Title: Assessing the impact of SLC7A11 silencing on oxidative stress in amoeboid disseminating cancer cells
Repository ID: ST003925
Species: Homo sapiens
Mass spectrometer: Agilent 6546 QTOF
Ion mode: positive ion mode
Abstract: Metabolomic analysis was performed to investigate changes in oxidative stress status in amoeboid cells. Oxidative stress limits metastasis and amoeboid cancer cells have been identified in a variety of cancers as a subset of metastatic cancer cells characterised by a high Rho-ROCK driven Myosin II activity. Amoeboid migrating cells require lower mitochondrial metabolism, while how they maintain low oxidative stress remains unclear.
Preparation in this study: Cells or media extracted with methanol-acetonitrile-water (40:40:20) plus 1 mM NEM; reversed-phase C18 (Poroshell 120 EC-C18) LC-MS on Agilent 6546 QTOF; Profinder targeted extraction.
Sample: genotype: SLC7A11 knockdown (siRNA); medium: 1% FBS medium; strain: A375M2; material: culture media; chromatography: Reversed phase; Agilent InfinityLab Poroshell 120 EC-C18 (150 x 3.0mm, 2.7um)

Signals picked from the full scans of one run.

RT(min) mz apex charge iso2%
9.08 450.154 1.5e4 - -
9.08 298.868 1.3e4 - -
9.08 223.140 1.3e4 - -
9.08 694.612 1.0e4 2 -
9.08 561.717 7.1e3 - -
9.09 180.928 1.6e4 1 -
9.09 134.095 1.4e4 - -
9.09 218.938 9.8e3 - -
9.09 440.110 8.4e3 - -
9.09 140.949 8.3e3 - -
9.09 561.516 8.1e3 - -
9.09 244.152 7.5e3 - -
9.09 109.942 7.4e3 - -
9.11 214.926 1.3e4 - -
9.11 117.930 9.7e3 - -
9.11 599.385 8.0e3 1 -
9.11 239.044 7.3e3 - -
9.11 450.808 6.3e3 - -
9.11 647.494 5.8e3 - -
9.13 406.168 1.9e4 - -
9.13 634.346 1.9e4 2 -
9.13 166.085 1.4e4 - -
9.13 723.157 8.4e3 - -
9.13 777.196 8.3e3 - -
9.13 722.957 7.8e3 - -
9.13 227.173 7.4e3 - -
9.13 639.840 5.9e3 - -
9.14 634.097 1.3e4 2 -
9.14 295.126 1.1e4 - -
9.14 346.137 9.8e3 - -
9.14 126.935 8.4e3 - -
9.16 120.080 3.8e4 1 -
9.16 669.702 6.4e3 3 -
9.18 358.077 9.5e3 - -
9.18 144.038 8.2e3 - -
9.19 379.954 3.7e4 1 -
9.19 357.074 1.6e4 - -
9.19 363.159 1.1e4 1 -
9.19 518.105 8.4e3 - -
9.19 512.088 8.3e3 - -
9.19 363.978 7.7e3 - -
9.19 339.084 7.3e3 - -
9.19 112.006 7.1e3 - -
9.21 347.050 1.8e4 1 -
9.21 100.010 1.5e4 - -
9.21 189.031 1.4e4 - -
9.21 309.103 1.0e4 - -
9.21 538.977 9.3e3 - -
9.21 617.143 9.1e3 1 -
9.21 385.971 7.6e3 - -
9.21 102.090 6.8e3 - -
9.23 281.078 2.1e4 1 -
9.23 222.113 1.7e4 - -
9.23 506.071 1.2e4 1 -
9.23 223.109 1.1e4 - -
9.23 127.065 8.7e3 - -
9.23 686.071 8.4e3 1 -
9.23 510.111 8.0e3 - -
9.23 543.016 7.9e3 - -
9.23 193.093 7.2e3 - -
9.23 490.095 6.9e3 1 -
9.23 112.977 6.8e3 - -
9.23 468.126 6.6e3 - -
9.23 143.080 5.8e3 - -
9.24 521.035 3.9e4 1 -
9.24 351.090 3.3e4 1 -
9.24 147.043 3.1e4 - -
9.24 120.043 2.5e4 1 109
9.24 472.153 2.4e4 1 18
9.24 105.044 1.5e4 - -
9.24 106.064 1.4e4 - -
9.24 279.131 1.4e4 - -
9.24 664.092 1.3e4 1 -
9.24 121.064 1.3e4 - -
9.24 345.074 1.2e4 - -
9.24 162.090 1.0e4 - -
9.24 696.998 1.0e4 - -
9.24 827.155 9.9e3 - -
9.24 505.058 9.5e3 - -
9.24 631.187 9.0e3 - -
9.24 794.248 8.5e3 - -
9.24 221.122 7.0e3 - -
9.24 635.220 6.8e3 - -
9.26 311.155 3.3e4 - -
9.26 108.055 1.4e4 - -
9.26 100.027 9.5e3 - -
9.26 174.021 7.5e3 - -
9.26 651.192 6.8e3 - -
9.26 471.350 6.5e3 - -
9.26 118.040 6.1e3 - -
9.28 243.168 1.3e4 - -
9.28 289.173 1.3e4 - -
9.28 120.989 8.6e3 - -
9.28 891.450 7.8e3 2 -
9.28 422.138 6.9e3 - -
9.28 234.077 6.8e3 - -
9.28 669.133 6.2e3 - -
9.28 880.433 5.8e3 - -
9.29 408.167 2.7e4 - -
9.29 128.001 1.5e4 - -
